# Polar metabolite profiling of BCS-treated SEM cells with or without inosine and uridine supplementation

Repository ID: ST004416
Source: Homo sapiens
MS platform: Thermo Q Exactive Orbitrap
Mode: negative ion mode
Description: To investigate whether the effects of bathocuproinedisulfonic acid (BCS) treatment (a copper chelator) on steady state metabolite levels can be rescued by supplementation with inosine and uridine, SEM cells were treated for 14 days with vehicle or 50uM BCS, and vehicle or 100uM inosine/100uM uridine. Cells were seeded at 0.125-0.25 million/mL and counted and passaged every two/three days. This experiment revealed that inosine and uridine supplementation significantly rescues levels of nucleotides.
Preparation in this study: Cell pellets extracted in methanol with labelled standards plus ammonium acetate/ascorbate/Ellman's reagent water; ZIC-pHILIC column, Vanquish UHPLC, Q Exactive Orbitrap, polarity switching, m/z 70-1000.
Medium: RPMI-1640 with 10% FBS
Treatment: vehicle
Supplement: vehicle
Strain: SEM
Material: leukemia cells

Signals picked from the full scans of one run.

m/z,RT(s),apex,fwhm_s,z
122.026,531,2.9e5,31,-
291.083,531,2.3e5,14,-
279.061,531,1.8e5,18,-
345.044,531,1.6e5,7,-
291.036,531,1.3e5,10,-
378.046,531,1.3e5,8,-
477.069,532,4.9e5,21,-
423.078,532,4.8e5,10,-
462.077,532,3.6e5,25,-
136.042,532,2.8e5,30,-
140.037,532,1.4e5,7,-
89.024,534,1.4e6,29,-
389.033,534,5.3e5,21,-
205.036,534,3.3e5,21,-
329.051,534,1.9e5,21,-
177.005,534,1.4e5,21,-
502.219,534,1.4e5,8,-
278.998,535,6.7e5,22,-
349.041,535,6.3e5,31,-
551.069,535,3.6e5,25,-
405.048,535,2.5e5,14,-
152.036,535,2.0e5,39,-
174.992,535,1.8e5,10,-
229.036,535,1.7e5,18,-
205.161,535,1.6e5,18,-
431.064,535,1.5e5,5,-
172.027,535,1.2e5,6,-
201.022,536,1.1e6,39,-
377.042,536,7.6e5,20,-
319.048,536,4.3e5,23,-
295.885,536,4.3e5,18,-
297.883,536,2.9e5,26,-
324.066,536,9.9e4,5,-
495.079,537,9.7e5,15,1
249.062,537,7.9e5,17,-
377.053,537,3.9e5,13,-
149.047,537,1.8e5,24,-
206.031,537,1.5e5,17,-
309.046,537,1.4e5,13,-
525.090,537,1.4e5,6,-
139.024,537,1.1e5,18,-
175.089,538,1.3e6,17,-
396.971,538,4.1e5,31,-
467.085,538,3.3e5,24,-
511.074,538,3.2e5,21,-
494.083,538,2.6e5,14,-
377.072,538,2.0e5,14,-
407.044,538,1.9e5,18,-
199.025,538,1.8e5,16,-
263.041,538,1.7e5,20,-
346.056,538,1.6e5,12,-
396.067,538,1.4e5,16,-
153.032,538,1.2e5,15,-
84.009,538,1.1e5,28,-
91.022,538,8.7e4,14,-
174.962,539,1.2e6,7,-
523.074,539,4.9e5,21,-
311.062,539,3.4e5,16,-
183.014,539,2.1e5,21,-
123.903,539,1.7e5,25,-
171.031,539,1.7e5,32,-
136.005,539,9.4e4,9,-
267.072,540,9.6e5,16,-
164.057,540,4.9e5,31,-
608.079,540,4.3e5,16,-
189.041,540,3.1e5,22,-
493.064,540,1.7e5,24,-
804.091,540,1.7e5,8,-
359.062,540,1.7e5,21,-
201.041,540,1.0e5,10,-
115.078,540,9.4e4,18,-
505.064,542,5.0e5,40,-
529.085,542,3.4e5,14,-
193.036,542,3.4e5,43,-
219.052,542,3.2e5,15,-
327.033,542,3.1e5,13,-
568.128,542,1.9e5,14,-
221.031,542,1.7e5,15,-
363.038,543,1.1e6,74,1
335.043,543,4.1e5,31,-
218.031,543,2.8e5,43,-
409.007,543,2.5e5,38,-
167.990,543,2.4e5,17,-
128.000,543,2.1e5,21,-
191.057,543,1.6e5,10,-
129.031,543,1.5e5,37,-
351.039,543,1.3e5,8,-
345.045,543,1.1e5,10,-
424.054,543,1.0e5,12,-
71.014,544,1.1e6,7,-
365.053,544,6.7e5,21,-
331.048,544,4.3e5,13,-
345.023,544,2.7e5,10,-
258.038,544,1.7e5,9,-
379.088,544,1.3e5,8,-
302.533,545,1.5e6,15,2
83.014,545,1.5e6,6,-
88.012,545,4.8e5,8,-
114.057,545,1.1e5,12,-
381.032,545,1.1e5,6,-
471.025,546,3.1e5,17,-
168.992,546,2.5e5,16,-
364.057,546,2.3e5,13,-
428.027,546,1.2e5,10,-
275.041,547,8.9e5,33,-
613.141,547,3.8e5,12,-
380.052,547,3.1e5,31,-
601.035,547,2.3e5,12,-
481.039,547,2.2e5,13,-
557.081,547,1.7e5,15,-
397.042,547,1.4e5,7,-
289.020,547,1.3e5,9,-
381.048,549,1.2e6,57,-
361.018,549,5.9e5,10,-
183.972,549,2.3e5,15,-
567.065,549,2.1e5,7,-
199.171,549,1.0e5,7,-
353.053,550,2.3e5,45,-
583.025,550,2.2e5,14,-
227.961,550,2.0e5,20,-
427.028,550,1.8e5,14,-
143.109,550,1.5e5,25,-
75.009,551,1.6e6,8,-
209.041,551,2.4e5,9,-
350.975,551,1.8e5,39,-
202.073,551,1.4e5,10,-
382.965,551,1.4e5,14,-
215.978,551,1.3e5,13,-
137.026,551,1.2e5,22,-
191.011,552,6.7e5,12,-
129.016,552,3.7e5,27,-
566.113,552,2.1e5,13,-
439.013,552,1.5e5,6,-
235.027,552,1.3e5,28,-
250.987,552,1.1e5,21,-
146.983,553,3.1e5,9,-
128.981,553,2.8e5,18,-
412.051,553,2.3e5,22,-
209.023,553,2.1e5,14,-
291.083,553,2.1e5,22,-
129.059,553,2.0e5,21,-
374.086,553,1.6e5,12,-
194.028,553,1.4e5,29,-
87.030,553,1.4e5,16,-
86.987,553,1.3e5,16,-
366.057,553,1.3e5,14,-
90.028,553,8.4e4,10,-
421.072,554,6.4e5,14,1
129.016,554,6.0e5,16,-
190.950,554,3.8e5,12,-
191.033,554,3.7e5,15,-
635.042,554,3.3e5,16,-
191.008,554,2.8e5,25,-
128.982,554,2.7e5,20,-
129.027,554,2.4e5,16,-
89.013,554,2.3e5,15,-
249.025,554,1.7e5,21,-
600.021,554,1.6e5,8,-
149.038,554,1.6e5,29,-
263.017,554,1.5e5,15,-
112.005,554,1.4e5,33,-
187.026,554,1.3e5,14,-
404.065,554,1.2e5,17,-
102.263,554,1.1e5,17,-
84.993,554,8.0e4,10,-
441.050,555,1.1e6,17,1
281.028,555,4.2e5,18,-
129.060,555,2.8e5,15,-
755.079,555,2.7e5,14,-
461.024,555,2.6e5,17,-
251.017,555,2.6e5,15,-
216.020,555,2.5e5,23,-
584.124,555,2.5e5,20,-
505.031,555,2.2e5,15,-
653.052,555,1.9e5,10,-
422.003,555,1.5e5,10,-
343.018,555,1.4e5,12,-
86.987,555,1.3e5,16,-
217.016,557,9.4e5,20,-
586.992,557,6.1e5,12,-
343.028,557,5.0e5,18,1
361.039,557,4.6e5,17,-
231.051,557,3.9e5,15,-
541.085,557,3.2e5,23,-
583.060,557,2.6e5,23,-
299.038,557,2.5e5,12,-
260.992,557,1.9e5,39,-
263.040,557,1.6e5,9,-
392.096,557,1.5e5,15,-
655.060,557,1.5e5,9,-
382.052,557,1.4e5,52,-
94.030,557,9.1e4,14,-
443.014,558,1.4e6,16,1
423.039,558,1.3e6,20,-
131.000,558,1.1e6,22,-
617.032,558,8.4e5,13,1
147.025,558,7.3e5,21,-
502.980,558,5.7e5,17,-
110.026,558,5.6e5,168,-
520.990,558,5.0e5,15,1
364.991,558,3.2e5,55,-
213.002,558,3.0e5,22,-
207.052,558,2.9e5,16,-
619.083,558,1.9e5,15,-
406.992,558,1.9e5,10,-
487.020,558,1.9e5,24,-
183.007,558,1.7e5,7,-
422.062,558,1.6e5,35,-
103.029,558,9.5e4,8,-
152.982,559,1.0e6,32,-
279.939,559,7.6e5,17,-
147.036,559,6.4e5,14,-
599.019,559,5.9e5,14,-
423.058,559,5.3e5,20,-
405.029,559,5.2e5,21,-
208.047,559,4.6e5,20,-
146.019,559,4.0e5,20,-
559.097,559,3.7e5,18,-
172.026,559,2.6e5,31,-
147.021,559,2.4e5,25,-
294.993,559,2.4e5,27,-
440.073,559,1.4e5,21,-
175.041,559,1.2e5,16,-
156.003,559,1.2e5,14,-
288.987,559,1.2e5,10,-
441.068,560,6.0e5,38,-
129.026,560,5.4e5,25,-
601.070,560,5.2e5,12,-
585.076,560,2.8e5,17,-
190.952,560,2.7e5,15,-
539.000,560,2.4e5,16,-
605.002,560,2.0e5,24,-
191.004,560,1.9e5,10,-
126.021,560,1.8e5,46,-
382.064,560,1.5e5,12,-
471.026,560,1.1e5,17,-
147.080,561,2.6e5,16,-
191.092,561,2.5e5,6,-
426.069,561,2.1e5,15,-
118.024,561,1.7e5,28,-
131.027,561,1.5e5,23,-
363.056,561,1.1e5,30,-
73.029,562,5.2e5,31,-
147.026,562,4.8e5,21,-
147.023,562,2.7e5,25,-
140.037,562,2.0e5,17,-
86.025,562,1.9e5,35,-
191.038,562,1.9e5,25,-
557.081,562,1.6e5,13,-
215.978,562,1.5e5,17,-
454.090,562,1.4e5,28,-
93.034,562,9.3e4,14,-
440.998,564,6.7e5,16,-
233.011,564,3.6e5,19,-
102.028,564,3.3e5,27,-
165.030,564,2.8e5,17,-
615.016,564,2.1e5,12,-
122.992,564,1.8e5,43,-
96.009,564,1.6e5,29,-
238.979,564,1.6e5,44,-
173.027,564,1.2e5,35,-
439.053,564,1.2e5,17,-
101.005,564,1.1e5,7,-
139.995,564,1.1e5,7,-
455.085,565,3.7e5,13,-
119.000,565,3.6e5,22,-
98.025,565,2.5e5,46,-
422.987,565,2.3e5,15,-
439.034,565,2.0e5,15,-
142.016,565,1.2e5,22,-
519.190,565,1.1e5,7,-
136.005,565,9.4e4,36,-
315.035,565,9.1e4,8,-
602.987,566,3.0e5,17,1
72.993,566,2.5e5,6,-
116.037,566,1.9e5,39,-
247.031,566,1.9e5,21,-
176.033,566,1.2e5,10,-
227.202,566,1.2e5,34,-
101.027,566,1.1e5,13,-
77.013,566,9.5e4,5,-
437.999,566,9.0e4,8,-
415.037,567,1.1e6,12,1
417.052,567,9.9e5,17,-
228.997,567,6.0e5,20,-
88.988,567,4.6e5,70,-
518.975,567,2.0e5,12,-
223.025,567,1.8e5,14,-
276.987,567,1.2e5,36,-
531.083,567,1.2e5,21,-
397.043,567,1.1e5,30,-
145.063,567,1.0e5,30,-
186.954,567,9.9e4,10,-
399.042,568,1.2e6,17,1
100.040,568,5.4e5,45,-
421.024,568,4.4e5,20,-
437.019,568,3.7e5,12,-
147.026,568,2.8e5,8,-
116.984,568,1.8e5,43,-
459.002,568,1.6e5,15,-
108.005,568,1.4e5,37,-
232.015,568,1.3e5,16,-
283.264,569,3.9e5,198,-
168.013,569,1.7e5,35,-
294.083,569,1.1e5,31,-
76.012,570,2.3e5,18,-
172.959,570,2.0e5,35,-
137.026,570,1.2e5,38,-
182.994,570,1.2e5,8,-
456.993,570,1.1e5,8,-
151.995,570,1.1e5,24,-
189.022,572,2.7e5,15,-
205.000,572,2.7e5,53,-
175.088,572,1.5e5,8,-
372.003,572,1.4e5,17,-
304.982,572,1.2e5,14,-
422.004,572,8.6e4,7,-
115.041,572,7.7e4,9,-
487.094,572,6.6e4,5,-
111.021,572,6.0e4,6,-
202.008,573,1.4e5,15,-
153.032,573,1.3e5,29,-
156.014,573,1.1e5,19,-
171.140,573,8.2e4,27,-
410.959,573,8.1e4,10,-
319.048,573,7.4e4,14,-
570.998,573,6.2e4,9,-
245.971,574,7.3e5,38,-
285.025,574,1.2e5,23,-
276.072,574,6.2e4,10,-
333.059,575,6.3e5,13,1
259.022,575,3.3e5,15,-
279.036,575,2.0e5,29,-
351.093,575,1.6e5,44,-
109.042,575,1.4e5,20,-
143.109,575,1.4e5,44,-
233.031,575,1.3e5,35,-
383.065,575,1.0e5,23,-
197.978,575,9.3e4,26,-
428.950,575,8.1e4,13,-
346.056,575,7.3e4,12,-
112.989,576,7.9e5,34,-
242.013,576,8.6e4,14,-
391.088,576,7.8e4,10,-
201.005,577,1.2e6,23,-
157.015,577,2.1e5,6,-
170.011,577,1.1e5,30,-
469.083,577,8.7e4,26,-
139.024,577,8.0e4,19,-
410.102,577,8.0e4,6,-
382.965,577,7.8e4,12,-
191.030,579,1.4e5,14,-
205.036,579,9.7e4,16,-
241.036,579,9.6e4,13,-
334.046,579,8.8e4,26,-
197.003,579,7.7e4,22,-
394.991,580,1.1e5,12,-
107.024,581,9.2e4,15,-
555.065,581,8.2e4,10,-
359.062,581,6.8e4,14,-
337.041,582,8.7e5,19,1
133.021,582,2.0e5,10,-
410.987,582,1.7e5,16,-
131.017,582,1.3e5,17,-
187.026,582,1.2e5,26,-
515.088,582,1.0e5,24,-
203.021,582,9.4e4,9,-
431.083,582,9.1e4,23,-
442.073,582,7.8e4,6,-
93.035,582,7.3e4,12,-
133.010,583,1.9e5,7,-
81.046,583,1.5e5,43,-
513.090,583,1.4e5,40,-
123.010,583,1.3e5,38,-
139.995,583,8.8e4,21,-
261.042,583,8.2e4,6,-
320.031,583,6.2e4,14,-
376.021,584,1.4e6,15,-
317.032,584,1.0e6,12,-
360.026,584,4.6e5,14,-
316.036,584,3.2e5,10,-
247.027,584,1.5e5,12,-
291.036,584,1.4e5,33,-
366.997,584,1.1e5,12,-
289.037,584,1.1e5,7,-
533.099,584,9.1e4,28,-
363.002,586,1.5e6,12,-
275.021,586,1.0e6,8,1
332.031,586,9.4e5,13,-
318.015,586,6.3e5,10,-
362.005,586,4.0e5,12,-
369.031,586,3.2e5,14,-
203.001,586,2.6e5,13,-
159.012,586,2.2e5,12,-
277.037,586,1.6e5,19,-
382.550,586,1.2e5,19,-
321.064,586,1.1e5,10,-
242.013,586,9.4e4,16,-
236.988,586,8.7e4,12,-
137.029,586,7.8e4,10,-
